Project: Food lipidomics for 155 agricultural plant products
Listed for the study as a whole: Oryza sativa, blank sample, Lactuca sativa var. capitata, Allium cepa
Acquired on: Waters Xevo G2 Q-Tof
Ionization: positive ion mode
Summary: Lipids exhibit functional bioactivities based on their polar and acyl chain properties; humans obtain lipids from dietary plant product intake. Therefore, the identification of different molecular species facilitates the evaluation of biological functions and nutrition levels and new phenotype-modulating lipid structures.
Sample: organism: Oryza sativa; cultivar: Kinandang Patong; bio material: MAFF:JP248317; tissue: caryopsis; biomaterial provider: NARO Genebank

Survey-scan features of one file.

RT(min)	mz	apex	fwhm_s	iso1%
0.50	269.251	8.6e2	15	-
0.50	302.194	7.9e2	7	-
0.50	269.174	7.9e2	4	-
0.51	163.131	7.2e2	2	-
0.51	239.131	1.5e3	3	-
0.51	111.084	7.1e2	2	-
0.52	146.982	1.8e3	17	-
0.52	280.156	6.5e2	2	-
0.52	173.114	6.0e2	4	-
0.53	171.104	1.1e3	9	-
0.53	269.247	8.1e2	5	-
0.53	336.222	7.7e2	3	-
0.53	293.214	6.9e2	3	-
0.53	319.196	6.2e2	2	-
0.53	245.138	7.3e2	4	-
0.53	197.152	7.0e2	4	-
0.53	332.200	6.1e2	2	-
0.53	199.179	1.3e3	6	-
0.53	195.143	1.0e3	4	-
0.53	267.123	7.5e2	4	-
0.53	187.098	7.5e2	8	-
0.53	165.090	6.2e2	3	-
0.54	205.086	1.2e3	8	-
0.54	318.184	7.2e2	2	-
0.54	229.144	1.6e3	23	-
0.54	269.136	9.8e2	1	-
0.54	255.123	8.0e2	9	-
0.54	193.123	7.7e2	5	-
0.54	199.094	7.4e2	3	-
0.54	295.183	6.1e2	2	-
0.54	256.165	6.1e2	3	-
0.55	119.089	9.2e2	4	-
0.55	253.182	8.3e2	3	-
0.55	391.283	7.3e2	3	-
0.55	303.190	7.0e2	2	-
0.55	299.199	6.2e2	3	-
0.55	316.177	6.0e2	3	-
0.55	129.103	8.9e2	9	-
0.55	145.088	7.2e2	3	-
0.56	251.193	1.1e3	3	-
